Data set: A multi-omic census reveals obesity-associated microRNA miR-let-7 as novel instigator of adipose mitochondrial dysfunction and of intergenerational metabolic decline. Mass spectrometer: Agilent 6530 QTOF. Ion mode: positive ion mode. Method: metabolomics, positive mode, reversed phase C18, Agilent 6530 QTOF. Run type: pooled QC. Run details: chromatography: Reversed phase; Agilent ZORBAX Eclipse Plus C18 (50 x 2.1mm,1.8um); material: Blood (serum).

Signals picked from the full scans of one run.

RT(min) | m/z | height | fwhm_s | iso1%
9.21 | 434.196 | 7.3e2 | 2 | -
9.22 | 417.301 | 2.2e3 | 7 | -
9.22 | 448.350 | 9.1e2 | 6 | -
9.22 | 173.079 | 8.7e2 | 9 | -
9.22 | 195.127 | 8.7e2 | 5 | -
9.22 | 124.087 | 8.3e2 | 8 | -
9.22 | 104.038 | 7.2e2 | 7 | -
9.23 | 64.104 | 8.9e2 | 4 | -
9.23 | 722.502 | 1.2e3 | 18 | -
9.23 | 435.331 | 7.3e2 | 5 | -
9.23 | 378.902 | 6.9e2 | 5 | -
9.24 | 158.153 | 9.9e2 | 17 | -
9.24 | 468.417 | 6.2e2 | 3 | -
9.24 | 329.196 | 8.7e2 | 4 | -
9.24 | 421.486 | 6.7e2 | 3 | -
9.24 | 332.209 | 6.5e2 | 4 | -
9.24 | 590.425 | 6.3e2 | 1 | -
9.25 | 443.308 | 1.9e3 | 20 | -
9.25 | 215.125 | 1.0e3 | 50 | -
9.25 | 810.557 | 8.3e2 | 10 | -
9.25 | 425.360 | 7.9e2 | 3 | -
9.25 | 456.313 | 7.1e2 | 2 | -
9.26 | 257.304 | 1.3e3 | 17 | -
9.26 | 274.274 | 9.4e2 | 13 | -
9.26 | 328.386 | 8.6e2 | 5 | -
9.26 | 102.210 | 7.6e2 | 10 | -
9.26 | 362.926 | 2.1e3 | 3 | -
9.26 | 114.066 | 1.5e3 | 7 | -
9.26 | 136.057 | 1.1e3 | 9 | -
9.26 | 900.444 | 9.5e2 | 37 | -
9.26 | 393.298 | 7.6e2 | 9 | -
9.26 | 663.447 | 7.2e2 | 3 | -
9.26 | 716.111 | 6.1e2 | 3 | -
9.27 | 360.339 | 9.6e2 | 5 | -
9.27 | 326.523 | 8.7e2 | 2 | -
9.27 | 171.071 | 8.3e2 | 13 | -
9.27 | 159.026 | 1.0e3 | 2 | -
9.27 | 298.350 | 8.1e2 | 5 | -
9.27 | 149.124 | 7.8e2 | 2 | -
9.27 | 974.803 | 7.5e2 | 13 | -
9.27 | 147.115 | 6.7e2 | 4 | -
9.27 | 118.084 | 6.7e2 | 3 | -
9.27 | 906.822 | 6.7e2 | 7 | -
9.27 | 473.278 | 6.3e2 | 3 | -
9.27 | 460.274 | 6.0e2 | 10 | -
9.28 | 434.195 | 7.6e2 | 6 | -
9.28 | 427.291 | 5.8e2 | 2 | -
9.28 | 341.361 | 9.4e2 | 11 | -
9.28 | 64.103 | 9.2e2 | 17 | -
9.28 | 565.326 | 6.5e2 | 6 | -
9.28 | 503.149 | 6.5e2 | 9 | -
9.28 | 284.324 | 6.1e2 | 2 | -
9.29 | 998.702 | 8.5e2 | 8 | -
9.29 | 650.851 | 6.8e2 | 9 | -
9.29 | 118.123 | 6.1e2 | 2 | -
9.29 | 957.678 | 6.0e2 | 4 | -
9.29 | 340.362 | 2.1e3 | 4 | -
9.29 | 838.836 | 8.8e2 | 7 | -
9.29 | 448.342 | 8.1e2 | 7 | -
9.29 | 456.307 | 7.8e2 | 2 | -
9.29 | 468.410 | 7.4e2 | 9 | -
9.29 | 514.872 | 7.1e2 | 5 | -
9.30 | 634.876 | 1.3e3 | 20 | -
9.30 | 108.080 | 7.3e2 | 3 | -
9.30 | 457.160 | 7.0e2 | 7 | -
9.30 | 916.418 | 7.0e2 | 17 | -
9.30 | 102.079 | 6.4e2 | 5 | -
9.30 | 481.238 | 6.3e2 | 7 | -
9.31 | 242.927 | 1.8e3 | 11 | -
9.31 | 215.124 | 9.6e2 | 5 | -
9.31 | 362.927 | 1.9e3 | 8 | -
9.31 | 136.053 | 9.8e2 | 4 | -
9.31 | 360.343 | 8.1e2 | 4 | -
9.32 | 422.326 | 1.7e3 | 16 | -
9.32 | 257.301 | 1.1e3 | 3 | -
9.32 | 331.204 | 8.1e2 | 2 | -
9.32 | 385.178 | 7.1e2 | 7 | -
9.32 | 284.331 | 7.0e2 | 5 | -
9.32 | 328.381 | 6.9e2 | 4 | -
9.32 | 256.181 | 5.8e2 | 3 | -
9.32 | 64.082 | 1.6e3 | 30 | -
9.32 | 901.430 | 6.9e2 | 17 | -
9.32 | 243.940 | 6.5e2 | 10 | -
9.32 | 343.373 | 6.2e2 | 7 | -
9.32 | 397.236 | 6.0e2 | 7 | -
9.33 | 200.237 | 7.5e2 | 9 | -
9.33 | 417.299 | 2.4e3 | 15 | -
9.34 | 122.093 | 2.0e3 | 12 | -
9.34 | 435.332 | 9.4e2 | 8 | -
9.34 | 378.898 | 9.3e2 | 7 | -
9.34 | 298.345 | 7.9e2 | 8 | -
9.34 | 149.126 | 7.0e2 | 3 | -
9.36 | 100.183 | 1.1e3 | 4 | -
9.36 | 159.023 | 9.0e2 | 16 | -
9.36 | 173.077 | 6.7e2 | 8 | -
9.36 | 108.076 | 6.2e2 | 9 | -
9.36 | 1000.693 | 5.9e2 | 6 | -
9.37 | 158.964 | 2.9e3 | 8 | -
9.37 | 263.077 | 1.4e3 | 18 | -
9.37 | 107.967 | 8.7e2 | 14 | -
9.37 | 426.315 | 1.2e3 | 4 | -
9.37 | 150.026 | 9.4e2 | 19 | -
9.37 | 128.153 | 8.4e2 | 7 | -
9.37 | 368.422 | 7.6e2 | 5 | -
9.37 | 471.279 | 7.4e2 | 2 | -
9.38 | 147.078 | 1.3e3 | 6 | -
9.38 | 901.440 | 7.0e2 | 4 | -
9.38 | 694.141 | 6.5e2 | 19 | -
9.38 | 145.080 | 2.9e3 | 11 | -
9.38 | 446.885 | 9.6e2 | 7 | -
9.38 | 392.287 | 7.1e2 | 5 | -
9.38 | 582.862 | 6.2e2 | 7 | -
9.39 | 405.302 | 1.1e3 | 4 | -
9.39 | 147.110 | 7.6e2 | 9 | -
9.39 | 391.284 | 1.4e3 | 7 | -
9.39 | 915.415 | 1.3e3 | 18 | -
9.39 | 678.483 | 9.2e2 | 2 | -
9.39 | 271.155 | 6.8e2 | 14 | -
9.39 | 685.434 | 6.5e2 | 12 | -
9.39 | 108.074 | 6.2e2 | 2 | -
9.40 | 459.275 | 1.4e3 | 22 | -
9.40 | 128.150 | 8.6e2 | 7 | -
9.40 | 243.938 | 7.7e2 | 3 | -
9.40 | 140.068 | 6.5e2 | 8 | -
9.40 | 992.732 | 6.0e2 | 3 | -
9.41 | 443.304 | 1.8e3 | 9 | -
9.41 | 899.440 | 1.3e3 | 15 | -
9.41 | 550.626 | 7.2e2 | 7 | -
9.41 | 239.148 | 7.0e2 | 2 | -
9.41 | 277.106 | 6.0e2 | 3 | -
9.41 | 147.074 | 1.6e3 | 4 | -
9.41 | 352.338 | 9.7e2 | 21 | -
9.41 | 397.238 | 8.3e2 | 6 | -
9.41 | 418.304 | 7.4e2 | 6 | -
9.41 | 917.405 | 7.3e2 | 12 | -
9.41 | 106.084 | 6.6e2 | 7 | -
9.41 | 560.374 | 6.4e2 | 2 | -
9.42 | 104.107 | 2.2e3 | 32 | -
9.42 | 136.055 | 8.9e2 | 1 | -
9.42 | 560.233 | 7.2e2 | 3 | -
9.42 | 901.427 | 6.1e2 | 2 | -
9.42 | 406.303 | 6.1e2 | 2 | -
9.42 | 368.427 | 9.0e2 | 10 | -
9.42 | 114.094 | 8.2e2 | 4 | -
9.42 | 182.193 | 8.0e2 | 3 | -
9.42 | 341.269 | 6.7e2 | 3 | -
9.43 | 195.120 | 7.9e2 | 4 | -
9.43 | 368.423 | 7.9e2 | 7 | -
9.43 | 178.123 | 1.8e3 | 18 | -
9.43 | 998.691 | 8.9e2 | 4 | -
9.43 | 104.039 | 7.6e2 | 7 | -
9.44 | 899.447 | 1.1e3 | 6 | -
9.44 | 106.953 | 7.8e2 | 21 | -
9.44 | 229.272 | 6.9e2 | 6 | -
9.44 | 424.361 | 6.3e2 | 4 | -
9.44 | 140.067 | 1.0e3 | 12 | -
9.44 | 136.053 | 9.6e2 | 5 | -
9.44 | 894.481 | 8.7e2 | 10 | -
9.44 | 468.397 | 6.7e2 | 4 | -
9.44 | 329.196 | 6.6e2 | 6 | -
9.44 | 509.279 | 6.3e2 | 4 | -
9.45 | 501.164 | 1.5e3 | 20 | -
9.45 | 156.040 | 8.3e2 | 8 | -
9.45 | 766.527 | 7.0e2 | 6 | 73
9.45 | 460.275 | 5.9e2 | 3 | -
9.45 | 114.070 | 1.7e3 | 4 | -
9.45 | 331.209 | 7.6e2 | 4 | -
9.45 | 238.910 | 6.5e2 | 8 | -
9.45 | 560.241 | 6.3e2 | 5 | -
9.45 | 365.103 | 6.0e2 | 5 | -
9.48 | 306.895 | 1.5e3 | 5 | -
9.48 | 521.240 | 1.2e3 | 10 | 48
9.48 | 114.955 | 9.9e2 | 7 | -
9.48 | 284.910 | 9.4e2 | 7 | -
9.48 | 116.106 | 8.4e2 | 8 | -
9.49 | 147.950 | 2.1e3 | 8 | -
9.49 | 187.091 | 2.0e3 | 6 | -
9.49 | 280.148 | 1.9e3 | 6 | -
9.49 | 211.946 | 1.4e3 | 7 | -
9.49 | 279.650 | 1.3e3 | 8 | -
9.49 | 106.049 | 1.3e3 | 10 | -
9.49 | 239.152 | 8.1e2 | 8 | -
9.49 | 348.130 | 8.1e2 | 5 | -
9.49 | 213.113 | 6.0e2 | 4 | -
9.51 | 85.942 | 2.5e3 | 10 | -
9.51 | 86.948 | 8.9e2 | 10 | -
9.51 | 87.937 | 7.3e2 | 11 | -
9.51 | 252.970 | 6.7e2 | 5 | -
9.51 | 111.521 | 6.7e2 | 9 | -
9.51 | 264.002 | 5.8e2 | 5 | -
9.52 | 70.992 | 2.7e3 | 8 | -
9.52 | 112.017 | 2.5e3 | 10 | -
9.52 | 182.969 | 2.4e3 | 1 | -
9.52 | 201.976 | 1.2e3 | 8 | -
9.52 | 102.962 | 1.1e3 | 3 | -
9.52 | 127.974 | 1.0e3 | 5 | -
9.52 | 93.503 | 9.0e2 | 3 | -
9.52 | 113.944 | 7.8e2 | 4 | -
9.52 | 359.878 | 7.2e2 | 4 | -
9.52 | 431.150 | 6.5e2 | 6 | -
9.52 | 124.087 | 9.6e2 | 15 | -
9.52 | 354.934 | 9.0e2 | 5 | -
9.52 | 263.081 | 8.5e2 | 4 | -
9.52 | 309.131 | 6.8e2 | 7 | -
9.52 | 103.130 | 6.7e2 | 6 | -
9.52 | 320.851 | 6.4e2 | 5 | -
9.52 | 391.288 | 6.2e2 | 2 | -
9.53 | 471.280 | 7.8e2 | 8 | -
9.53 | 115.964 | 6.1e2 | 8 | -
9.53 | 239.148 | 5.9e2 | 6 | -
9.53 | 332.917 | 1.9e3 | 4 | -
9.53 | 521.246 | 1.5e3 | 4 | 45
9.53 | 147.078 | 1.3e3 | 7 | -
9.53 | 441.520 | 7.0e2 | 4 | -
9.54 | 257.940 | 1.5e3 | 6 | -
9.54 | 334.912 | 1.2e3 | 6 | -
9.54 | 224.990 | 1.1e3 | 7 | -
9.54 | 336.908 | 8.5e2 | 4 | -
9.54 | 195.122 | 8.4e2 | 3 | -
9.54 | 487.290 | 8.2e2 | 4 | -
9.54 | 249.650 | 7.9e2 | 2 | -
9.54 | 313.911 | 7.4e2 | 4 | -
9.54 | 150.112 | 7.2e2 | 3 | -
9.54 | 341.901 | 5.9e2 | 2 | -
9.54 | 250.863 | 2.0e3 | 7 | -
9.54 | 259.934 | 9.4e2 | 5 | -
9.54 | 413.824 | 7.0e2 | 2 | -
9.54 | 318.849 | 6.7e2 | 2 | -
9.54 | 331.206 | 6.4e2 | 3 | -
9.55 | 270.163 | 1.7e3 | 6 | -
9.55 | 126.962 | 1.7e3 | 10 | -
9.55 | 274.913 | 7.8e2 | 2 | -
9.55 | 276.910 | 7.6e2 | 4 | -
9.55 | 300.877 | 7.6e2 | 3 | -
9.55 | 875.581 | 7.2e2 | 8 | -
9.56 | 90.614 | 1.2e3 | 5 | -
9.56 | 111.943 | 9.4e2 | 8 | -
9.56 | 70.495 | 8.0e2 | 9 | -
9.56 | 104.958 | 7.8e2 | 6 | -
9.56 | 215.126 | 7.7e2 | 10 | -
9.56 | 494.813 | 6.8e2 | 4 | -
9.56 | 873.613 | 6.5e2 | 6 | -
9.56 | 252.859 | 1.4e3 | 3 | -
9.56 | 234.887 | 1.3e3 | 4 | -
9.56 | 314.940 | 1.0e3 | 5 | -
9.56 | 293.170 | 9.1e2 | 3 | -
9.56 | 292.889 | 8.7e2 | 6 | -
9.56 | 504.280 | 6.8e2 | 4 | -
9.56 | 302.890 | 6.2e2 | 5 | -
9.57 | 138.979 | 1.3e3 | 11 | -
9.57 | 169.047 | 1.1e3 | 5 | -
9.57 | 111.946 | 9.0e2 | 5 | -
9.57 | 262.177 | 7.8e2 | 4 | -
9.57 | 405.866 | 5.9e2 | 4 | -
9.57 | 275.914 | 2.2e3 | 5 | -
9.57 | 421.845 | 1.4e3 | 6 | -
9.57 | 127.978 | 7.3e2 | 2 | -
9.58 | 503.268 | 1.7e3 | 6 | 39
9.58 | 82.023 | 1.5e3 | 8 | -
9.58 | 173.079 | 1.1e3 | 13 | -
9.58 | 152.948 | 1.0e3 | 6 | -
9.58 | 270.917 | 1.4e3 | 6 | -
9.58 | 128.018 | 1.3e3 | 8 | -
9.58 | 152.036 | 1.3e3 | 6 | -
9.58 | 443.303 | 9.9e2 | 4 | -
9.58 | 256.934 | 8.1e2 | 3 | -
9.58 | 93.504 | 7.3e2 | 7 | -
9.58 | 263.893 | 6.6e2 | 5 | -
9.58 | 315.936 | 6.5e2 | 6 | -
9.58 | 150.108 | 5.8e2 | 3 | -
9.59 | 255.943 | 2.8e3 | 5 | -
9.59 | 214.919 | 2.6e3 | 4 | -
9.59 | 263.077 | 1.7e3 | 4 | -
9.59 | 270.922 | 1.2e3 | 4 | -
9.59 | 129.979 | 1.0e3 | 7 | -
9.59 | 224.987 | 1.0e3 | 4 | -
9.59 | 248.865 | 9.7e2 | 5 | -
9.61 | 89.009 | 2.4e3 | 7 | -
9.61 | 278.152 | 1.1e3 | 3 | -
9.61 | 61.510 | 1.0e3 | 5 | -
9.61 | 136.059 | 7.4e2 | 9 | -
9.61 | 298.878 | 7.4e2 | 3 | -
9.62 | 153.955 | 1.1e3 | 11 | -
9.62 | 924.015 | 9.4e2 | 4 | -
9.62 | 282.911 | 8.4e2 | 3 | -
9.62 | 326.937 | 8.0e2 | 5 | -
9.62 | 330.914 | 6.9e2 | 6 | -
9.62 | 272.918 | 1.4e3 | 3 | -
9.62 | 297.881 | 8.6e2 | 6 | -
9.62 | 209.947 | 8.5e2 | 5 | -
9.62 | 503.265 | 8.3e2 | 2 | -
9.62 | 201.980 | 8.3e2 | 7 | -
9.63 | 126.983 | 1.8e3 | 2 | -
9.63 | 519.247 | 6.9e2 | 9 | -
9.63 | 193.991 | 6.2e2 | 3 | -
9.63 | 133.972 | 2.8e3 | 5 | -
9.63 | 376.821 | 1.1e3 | 5 | -
9.63 | 312.943 | 1.0e3 | 5 | -
9.63 | 278.147 | 7.2e2 | 5 | -
9.63 | 168.922 | 6.1e2 | 5 | -
9.63 | 278.652 | 5.9e2 | 2 | -
9.64 | 181.989 | 3.0e3 | 10 | -
9.64 | 417.846 | 1.5e3 | 6 | -
9.64 | 168.919 | 8.3e2 | 12 | -
9.64 | 155.971 | 7.8e2 | 9 | -
9.64 | 366.796 | 6.5e2 | 5 | -
9.64 | 286.892 | 2.0e3 | 3 | -
9.64 | 82.020 | 1.2e3 | 13 | -
9.64 | 113.459 | 8.5e2 | 3 | -
9.64 | 192.979 | 8.1e2 | 2 | -
9.65 | 285.895 | 2.7e3 | 8 | -
9.65 | 272.910 | 1.4e3 | 2 | -
9.65 | 100.156 | 1.3e3 | 21 | -
9.65 | 147.983 | 1.3e3 | 9 | -
9.65 | 269.919 | 7.8e2 | 7 | -
9.65 | 140.063 | 7.5e2 | 5 | -
9.65 | 347.815 | 7.1e2 | 2 | -
9.65 | 138.975 | 6.6e2 | 4 | -
9.66 | 151.951 | 1.2e3 | 9 | -
9.66 | 295.884 | 1.1e3 | 8 | -
9.66 | 297.888 | 8.6e2 | 2 | -
9.66 | 248.863 | 7.6e2 | 6 | -
9.66 | 156.968 | 6.8e2 | 2 | -
9.66 | 314.850 | 7.2e2 | 3 | -
9.66 | 364.805 | 6.5e2 | 3 | -
9.67 | 149.952 | 2.3e3 | 7 | -
9.67 | 188.978 | 8.9e2 | 9 | -
9.67 | 250.975 | 6.3e2 | 4 | -
9.67 | 716.119 | 6.0e2 | 2 | -
9.67 | 217.103 | 5.9e2 | 5 | -
9.67 | 67.996 | 5.8e2 | 9 | -
9.67 | 288.898 | 2.9e3 | 4 | -
9.67 | 159.025 | 2.2e3 | 3 | -
9.67 | 318.794 | 1.1e3 | 6 | -
9.67 | 126.980 | 8.6e2 | 2 | -
9.67 | 262.004 | 8.1e2 | 5 | -
9.67 | 366.802 | 6.4e2 | 2 | -
9.68 | 263.077 | 2.3e3 | 7 | -
9.68 | 200.997 | 2.0e3 | 3 | -
9.68 | 129.016 | 2.0e3 | 3 | -
9.68 | 244.867 | 1.2e3 | 6 | -
9.68 | 144.033 | 1.0e3 | 2 | -
9.68 | 108.503 | 1.0e3 | 3 | -
9.68 | 192.975 | 9.5e2 | 5 | -
9.68 | 924.018 | 9.4e2 | 3 | -
9.68 | 79.942 | 8.8e2 | 15 | -
9.68 | 220.974 | 8.4e2 | 3 | -
9.68 | 297.882 | 7.9e2 | 2 | -
9.68 | 524.367 | 7.6e2 | 10 | -
9.68 | 404.818 | 6.4e2 | 6 | -
9.68 | 56.943 | 2.7e3 | 14 | -
9.68 | 100.939 | 1.6e3 | 3 | -
9.68 | 241.884 | 9.5e2 | 6 | -
9.68 | 83.940 | 7.9e2 | 15 | -
9.68 | 261.890 | 7.6e2 | 2 | -
9.68 | 464.728 | 7.2e2 | 2 | -
9.68 | 247.875 | 6.8e2 | 3 | -
9.68 | 313.930 | 6.0e2 | 4 | -
9.69 | 328.916 | 2.7e3 | 7 | -
9.69 | 42.034 | 1.5e3 | 16 | -
9.69 | 87.510 | 1.3e3 | 9 | -
9.69 | 359.818 | 7.7e2 | 7 | -
9.69 | 132.100 | 6.2e2 | 5 | -
9.69 | 136.061 | 7.2e2 | 5 | -
9.69 | 85.943 | 6.1e2 | 2 | -
9.70 | 55.935 | 1.4e3 | 12 | -
9.70 | 363.792 | 1.0e3 | 15 | -
9.70 | 123.966 | 8.3e2 | 11 | -
9.70 | 132.001 | 7.1e2 | 3 | -
9.70 | 172.861 | 6.9e2 | 8 | -
9.70 | 254.887 | 6.5e2 | 2 | -
9.71 | 200.993 | 2.1e3 | 11 | -
9.71 | 304.893 | 2.0e3 | 15 | -
9.71 | 112.962 | 1.2e3 | 2 | -
9.71 | 272.908 | 1.1e3 | 7 | -
9.71 | 123.053 | 1.1e3 | 5 | -
9.71 | 120.969 | 8.1e2 | 7 | -
9.71 | 155.966 | 6.6e2 | 2 | -
9.71 | 209.948 | 7.3e2 | 8 | -
9.71 | 364.799 | 7.0e2 | 2 | -
9.72 | 247.943 | 1.5e3 | 4 | -
9.72 | 127.457 | 1.2e3 | 11 | -
9.72 | 144.031 | 9.1e2 | 4 | -
9.72 | 168.922 | 7.6e2 | 4 | -
9.72 | 529.499 | 7.6e2 | 6 | -
9.72 | 249.942 | 5.8e2 | 3 | -
9.73 | 201.983 | 8.4e2 | 5 | -
9.73 | 102.014 | 6.5e2 | 2 | -
9.73 | 69.495 | 6.3e2 | 8 | -
9.73 | 124.087 | 6.3e2 | 3 | -
9.73 | 100.935 | 2.0e3 | 10 | -
9.74 | 318.885 | 2.4e3 | 3 | -
9.74 | 279.859 | 1.7e3 | 4 | -
9.74 | 294.866 | 1.2e3 | 2 | -
9.74 | 320.885 | 1.1e3 | 4 | -
9.74 | 190.975 | 8.0e2 | 2 | -
9.74 | 236.835 | 8.0e2 | 3 | -
9.74 | 394.790 | 6.0e2 | 2 | -
9.74 | 90.904 | 2.1e3 | 2 | -
9.74 | 308.859 | 1.7e3 | 2 | -
